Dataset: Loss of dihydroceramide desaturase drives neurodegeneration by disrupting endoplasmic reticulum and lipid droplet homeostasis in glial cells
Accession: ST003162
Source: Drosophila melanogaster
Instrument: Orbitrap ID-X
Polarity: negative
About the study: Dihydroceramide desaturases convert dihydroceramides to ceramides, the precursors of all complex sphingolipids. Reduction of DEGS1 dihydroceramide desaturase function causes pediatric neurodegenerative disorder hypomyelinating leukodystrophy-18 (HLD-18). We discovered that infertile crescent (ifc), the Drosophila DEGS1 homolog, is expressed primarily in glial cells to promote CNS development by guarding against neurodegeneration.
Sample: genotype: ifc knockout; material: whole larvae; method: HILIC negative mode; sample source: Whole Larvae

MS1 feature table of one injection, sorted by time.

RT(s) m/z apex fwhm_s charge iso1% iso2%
81 764.510 2.7e4 15 - - -
81 144.046 1.2e5 3 - - -
82 108.996 6.6e4 5 - - -
82 141.021 2.6e4 3 - - -
82 82.954 1.5e4 12 - - -
82 90.028 6.9e4 5 - - -
82 816.542 2.2e4 6 - - -
83 76.970 7.3e4 3 - - -
83 123.045 1.6e4 4 - - -
84 194.077 1.8e4 3 - - -
84 141.021 3.4e4 4 - - -
84 764.511 2.4e4 9 1 44 -
84 816.543 2.1e4 6 - - -
85 790.527 5.1e4 7 - - -
85 175.061 4.4e4 17 1 8 9
85 792.541 3.1e4 7 - - -
85 130.041 1.4e4 3 - - -
86 131.035 4.7e4 12 1 7 -
86 87.045 3.9e4 4 - - -
86 76.012 1.8e4 14 - - -
86 194.088 1.9e4 3 - - -
87 98.025 3.5e4 2 - - -
87 74.025 2.9e4 6 - - -
88 128.035 1.5e5 6 - - -
88 99.020 5.6e4 3 - - -
88 90.010 3.9e4 13 1 5 -
88 98.025 3.9e4 7 - - -
90 790.527 2.8e4 9 - - -
90 144.045 1.7e5 9 - - -
90 116.025 5.0e4 3 - - -
91 108.996 1.2e5 11 - - -
91 91.022 1.0e5 7 - - -
91 76.970 8.8e4 22 - - -
91 143.108 8.7e4 10 1 8 -
91 99.020 5.9e4 10 - - -
91 90.028 5.4e4 2 - - -
91 115.076 4.8e4 8 1 7 -
91 121.041 4.0e4 12 - - -
91 87.045 3.9e4 6 - - -
91 129.092 3.2e4 10 - - -
91 159.031 2.5e4 7 - - -
91 82.030 2.1e4 13 - - -
91 130.931 1.5e4 11 - - -
91 194.077 1.7e4 6 - - -
92 128.035 1.5e5 4 - - -
92 110.940 7.4e4 3 - - -
93 121.041 5.2e4 2 - - -
93 107.025 4.4e4 8 - - -
93 112.986 3.6e4 7 - - -
93 99.926 2.6e4 2 - - -
94 157.052 3.2e4 4 - - -
94 92.025 8.9e4 6 - - -
94 141.021 5.6e4 9 1 12 -
94 89.026 1.9e4 7 - - -
95 110.940 1.3e5 2 - - -
95 90.010 6.1e4 5 - - -
95 154.947 1.7e4 12 - - -
95 108.996 7.9e4 9 1 5 -
95 165.019 7.1e4 10 - - -
95 133.051 4.3e4 14 1 5 -
95 126.905 3.7e4 6 - - -
95 143.035 2.7e4 21 - - -
95 257.078 2.1e4 12 1 11 -
95 478.295 1.6e4 3 - - -
95 311.169 1.6e4 4 - - -
95 714.511 1.3e4 3 - - -
96 159.031 4.8e4 6 1 9 -
96 117.929 4.0e4 4 - - -
96 173.489 1.6e4 9 - - -
96 123.045 2.3e4 11 - - -
97 818.559 1.8e4 5 - - -
98 90.028 8.3e4 10 - - -
98 128.035 1.7e5 4 - - -
98 110.940 1.5e5 4 - - -
98 157.052 6.5e4 4 - - -
98 139.938 2.1e4 13 - - -
99 136.943 2.0e5 4 - - -
99 166.054 1.7e5 14 1 5 -
99 222.044 5.5e4 8 - - -
99 159.031 4.8e4 2 - - -
99 342.228 1.9e4 8 1 25 -
99 276.055 1.7e4 10 - - -
99 194.906 1.4e4 9 - - -
100 112.052 6.5e4 28 - - -
100 162.023 1.9e4 10 - - -
101 92.025 1.6e5 6 - - -
101 277.123 8.3e4 7 - - -
101 157.052 8.2e4 4 - - -
101 97.041 6.4e4 8 - - -
101 171.066 6.3e4 8 - - -
101 208.098 4.9e4 9 1 11 -
101 159.031 4.7e4 5 - - -
101 325.184 2.5e4 13 - - -
101 216.064 2.3e4 13 - - -
101 132.057 1.5e4 14 - - -
101 163.026 1.4e4 7 - - -
101 91.030 1.5e5 17 - - -
101 107.025 6.8e4 11 - - -
101 117.929 5.6e4 6 - - -
101 127.076 2.5e4 8 - - -
101 136.052 1.8e4 12 - - -
101 172.958 1.7e4 14 - - -
102 100.023 6.5e4 8 - - -
102 106.041 4.7e4 14 - - -
102 110.940 1.3e5 7 - - -
102 201.125 3.8e4 7 - - -
102 96.978 2.3e4 5 - - -
102 339.200 1.4e4 8 - - -
102 146.951 1.3e4 10 - - -
102 144.012 9.1e4 8 - - -
102 141.021 7.9e4 8 - - -
102 90.010 6.7e4 10 - - -
102 142.041 1.3e4 18 - - -
103 92.025 1.6e5 4 1 3 -
103 85.004 3.4e4 12 - - -
103 120.057 2.7e4 13 - - -
103 237.125 2.6e4 14 - - -
103 112.004 2.3e4 17 - - -
103 120.020 1.9e4 9 - - -
103 122.036 1.6e4 15 - - -
103 190.074 1.5e4 6 - - -
103 96.960 2.6e4 11 - - -
104 281.249 4.2e4 3 - - -
104 225.161 3.6e4 3 - - -
104 114.934 3.3e4 10 - - -
104 480.311 3.1e4 4 1 22 -
104 109.041 2.4e4 27 - - -
104 311.169 2.3e4 8 - - -
104 123.045 2.1e5 2 1 12 -
104 137.941 1.9e5 13 - - -
104 114.936 1.6e5 5 - - -
104 116.025 1.2e5 3 1 8 -
104 119.025 1.2e5 14 - - -
104 476.280 8.7e4 4 1 24 -
104 673.385 8.7e4 2 1 41 -
104 111.020 8.6e4 4 - - -
104 99.926 6.8e4 11 - - -
104 153.023 6.4e4 12 - - -
104 112.986 6.3e4 12 - - -
104 96.970 4.4e4 11 - - -
104 96.009 4.4e4 4 - - -
104 123.020 4.4e4 2 - - -
104 94.013 3.7e4 13 - - -
104 582.343 3.4e4 2 - - -
104 108.020 3.4e4 18 - - -
104 88.004 2.9e4 16 - - -
104 139.051 2.8e4 4 - - -
104 111.937 2.7e4 11 - - -
104 125.900 2.6e4 4 - - -
104 110.025 2.2e4 11 - - -
104 134.036 2.0e4 4 - - -
104 170.997 1.7e4 3 - - -
104 131.036 1.5e4 6 - - -
104 164.047 1.4e4 4 - - -
104 173.047 1.3e4 3 - - -
105 422.230 2.0e5 2 - - -
105 195.080 1.8e5 2 1 20 -
105 186.114 1.5e5 2 - - -
105 270.110 1.5e5 2 1 11 -
105 645.354 1.4e5 2 - - -
105 173.488 1.2e5 5 - - -
105 257.078 1.0e5 2 - - -
105 121.041 9.9e4 12 - - -
105 321.147 7.4e4 3 - - -
105 114.056 7.0e4 17 - - -
105 135.045 6.3e4 3 - - -
105 109.942 6.1e4 12 - - -
105 130.041 6.1e4 13 - - -
105 274.094 6.1e4 2 - - -
105 619.337 6.0e4 2 - - -
105 193.075 5.7e4 2 - - -
105 98.025 5.4e4 11 - - -
105 556.326 5.3e4 3 - - -
105 408.214 4.9e4 2 - - -
105 210.052 4.5e4 2 - - -
105 378.178 4.4e4 2 - - -
105 253.218 4.0e4 3 - - -
105 145.051 3.5e4 3 - - -
105 201.088 3.5e4 3 - - -
105 150.056 3.2e4 2 - - -
105 153.031 3.1e4 3 - - -
105 232.119 3.0e4 2 - - -
105 159.030 3.0e4 4 - - -
105 133.041 3.0e4 13 - - -
105 84.009 2.9e4 2 - - -
105 123.902 2.9e4 7 - - -
105 85.030 2.8e4 4 - - -
105 367.189 2.6e4 3 - - -
105 147.030 2.6e4 12 - - -
105 162.031 2.5e4 4 - - -
105 118.041 2.5e4 17 - - -
105 318.167 2.5e4 2 - - -
105 373.114 2.5e4 2 - - -
105 176.072 2.4e4 3 - - -
105 215.056 2.1e4 2 - - -
105 288.157 2.0e4 3 - - -
105 133.030 2.0e4 3 - - -
105 164.072 1.9e4 2 - - -
105 87.010 1.7e4 3 - - -
105 143.025 1.6e4 2 - - -
105 135.056 1.6e4 2 - - -
105 424.247 1.8e5 2 1 23 -
105 189.004 1.7e5 2 - - -
105 107.050 1.1e5 2 - - -
105 161.009 9.7e4 2 - - -
105 225.088 6.8e4 3 - - -
105 226.055 6.6e4 2 - - -
105 327.102 6.0e4 2 - - -
105 173.490 6.0e4 1 - - -
105 172.063 5.7e4 3 - - -
105 221.030 5.7e4 2 - - -
105 258.146 5.7e4 4 - - -
105 251.104 5.1e4 2 - - -
105 99.009 5.1e4 2 - - -
105 205.035 4.1e4 3 - - -
105 102.020 3.6e4 2 - - -
105 144.030 3.2e4 3 - - -
105 425.111 2.9e4 4 - - -
105 101.024 2.9e4 14 - - -
105 228.205 2.5e4 3 - - -
105 111.009 2.2e4 3 - - -
105 188.093 2.1e4 3 - - -
105 337.093 1.9e4 2 - - -
106 71.014 1.8e5 2 - - -
106 138.031 8.7e4 3 - - -
106 130.051 8.2e4 5 - - -
106 149.046 3.8e4 3 - - -
106 221.006 3.4e4 2 - - -
106 122.037 3.1e4 5 - - -
106 554.311 3.0e4 3 - - -
106 854.713 3.0e4 2 - - -
106 165.032 2.9e4 3 - - -
106 297.036 2.7e4 4 - - -
106 125.036 2.6e4 8 - - -
106 121.029 2.5e4 2 - - -
106 113.024 2.0e4 3 - - -
106 359.193 1.4e4 4 - - -
106 221.093 1.7e5 3 1 13 -
106 513.082 8.3e4 4 - - -
106 292.100 6.7e4 3 - - -
106 403.124 6.2e4 2 - - -
106 267.147 3.5e4 3 - - -
106 102.056 3.5e4 3 - - -
106 100.040 2.0e4 3 - - -
106 153.056 1.3e5 3 - - -
106 585.057 6.8e4 4 - - -
106 400.220 4.8e4 3 - - -
106 263.041 2.8e4 2 - - -
106 172.098 1.9e4 2 - - -
107 256.037 1.2e5 3 2 26 -
107 244.131 6.5e4 4 - - -
107 222.077 3.3e4 3 - - -
107 131.071 2.7e4 3 - - -
107 339.157 7.0e4 3 1 20 -
107 316.121 6.3e4 3 - - -
107 437.214 6.0e4 2 - - -
107 651.158 5.3e4 3 1 52 -
107 268.094 5.2e4 5 1 23 -
107 134.047 5.1e4 4 - - -
107 329.066 5.0e4 4 1 21 -
107 146.082 4.0e4 4 - - -
107 325.074 2.1e4 2 - - -
107 300.135 2.1e4 3 - - -
107 425.111 2.0e4 2 - - -
107 278.115 1.7e4 4 - - -
108 160.061 1.4e5 4 - - -
108 254.982 8.2e4 4 - - -
108 167.035 5.4e4 4 - - -
108 149.045 4.5e4 2 - - -
108 292.025 3.8e4 4 - - -
108 169.075 2.8e4 3 - - -
108 293.117 2.4e4 3 - - -
108 204.096 1.7e4 3 - - -
108 274.120 1.7e4 2 - - -
108 252.088 1.6e4 2 - - -
108 337.142 1.4e4 4 - - -
108 204.088 1.3e4 3 - - -
108 318.109 9.3e4 3 1 20 -
108 119.035 6.1e4 7 - - -
108 250.039 5.0e4 4 - - -
108 163.040 2.3e4 4 - - -
108 154.051 2.2e4 5 - - -
108 217.053 2.0e4 2 - - -
108 238.072 1.6e4 4 - - -
108 203.104 1.6e4 4 - - -
108 142.051 1.5e4 5 - - -
108 168.067 1.4e4 3 - - -
109 119.050 1.5e4 2 - - -
109 201.058 1.3e4 3 - - -
109 103.040 1.9e5 4 - - -
109 113.036 7.4e4 6 - - -
109 99.020 5.0e4 3 - - -
110 243.081 1.2e5 4 1 9 -
110 116.928 6.9e4 2 - - -
110 166.054 5.8e4 3 - - -
110 148.040 4.6e4 5 - - -
110 176.040 2.9e4 5 - - -
110 277.120 2.5e4 6 - - -
110 161.045 2.2e4 6 - - -
110 112.040 1.6e4 6 - - -
110 112.999 1.5e4 3 - - -
110 352.225 1.4e4 6 - - -
110 250.076 1.3e4 6 - - -
110 217.083 1.3e4 5 - - -
110 110.940 6.5e4 5 - - -
110 201.113 2.5e4 5 - - -
110 191.020 9.9e4 9 1 8 -
110 116.035 7.9e4 6 - - -
110 87.009 7.1e4 4 - - -
110 111.020 6.2e4 3 - - -
110 97.041 5.4e4 3 - - -
110 75.009 1.5e4 42 - - -
110 165.019 1.4e4 9 - - -
111 91.022 1.5e5 21 - - -
111 114.020 4.4e4 6 - - -
111 115.076 4.2e4 4 - - -
111 353.087 3.3e4 19 - - -
112 97.041 5.7e4 3 - - -
112 127.076 1.3e4 9 - - -
112 135.945 1.8e5 12 - - -
112 255.233 1.6e5 68 - - -
112 76.970 1.2e5 11 - - -
112 178.051 1.0e5 6 - - -
112 143.108 9.4e4 21 - - -
112 95.980 5.4e4 32 - - -
112 115.076 4.5e4 4 - - -
112 90.010 3.8e4 11 - - -
112 100.004 3.7e4 2 - - -
112 96.977 3.2e4 13 - - -
112 171.066 2.8e4 9 - - -
112 357.088 2.3e4 8 - - -
113 136.943 1.3e5 31 1 4 -
113 74.025 4.2e4 2 - - -
113 129.092 3.5e4 12 - - -
113 88.004 2.0e4 43 - - -
113 324.194 1.8e4 10 1 16 -
113 213.186 1.4e4 44 - - -
113 87.009 5.8e4 4 - - -
113 112.052 5.6e4 6 - - -
113 82.030 2.6e4 41 - - -
114 124.991 3.1e4 18 - - -
114 161.046 1.4e4 4 - - -
115 103.040 1.1e5 6 - - -
115 99.020 7.1e4 6 - - -
115 97.041 5.6e4 1 - - -
115 147.066 2.5e4 14 - - -
116 98.025 3.3e4 34 - - -
116 93.035 9.5e4 4 - - -
116 100.004 7.4e4 11 - - -
117 97.041 5.3e4 2 - - -
117 96.970 4.1e4 4 - - -
117 74.025 3.7e4 6 - - -
117 99.020 6.7e4 6 1 9 -
117 747.675 2.0e4 4 3 111 -
118 155.010 1.2e5 4 - - -
118 100.004 7.0e4 2 1 5 -
119 97.041 6.0e4 8 - - -
119 150.056 4.5e4 23 1 10 -
119 157.052 2.2e4 8 - - -
119 748.344 1.6e4 7 - - -
119 120.057 1.5e4 59 - - -
119 157.123 6.4e4 95 - - -
119 112.052 5.9e4 18 - - -
119 114.056 4.7e4 13 - - -
120 160.040 1.3e5 13 - - -
121 96.970 8.0e4 4 - - -
121 146.046 5.0e4 7 - - -
121 115.076 4.4e4 14 - - -
121 199.098 2.8e4 15 - - -
121 387.023 1.6e4 8 1 15 -
121 99.020 6.5e4 4 - - -
121 178.087 1.3e4 7 - - -
123 103.040 8.4e4 5 - - -
123 99.045 1.3e4 9 - - -
123 192.067 1.1e5 7 1 10 -
123 210.077 4.1e4 7 1 10 -
123 162.056 1.6e4 41 1 15 -
123 463.021 1.3e4 7 - - -
124 87.009 4.2e4 4 - - -
124 90.010 3.4e4 3 - - -
124 78.959 1.4e5 11 - - -
125 135.945 1.7e5 3 - - -
126 96.970 9.4e4 11 - - -
126 129.039 7.1e4 2 - - -
126 110.940 4.3e4 12 - - -
126 194.906 3.3e4 29 - - -
126 100.004 6.5e4 2 - - -
126 130.087 4.5e4 23 - - -
126 463.021 1.6e4 6 - - -
127 87.009 3.8e4 2 - - -
127 129.092 3.2e4 16 - - -
127 78.919 2.1e4 4 - - -
127 76.970 9.5e4 10 - - -
128 116.929 1.6e5 37 - - -
128 129.039 7.1e4 3 - - -
128 100.004 5.7e4 2 - - -
128 141.021 4.0e4 9 - - -
128 135.945 1.7e5 3 - - -
128 179.056 8.4e4 8 - - -
128 99.020 6.6e4 5 - - -
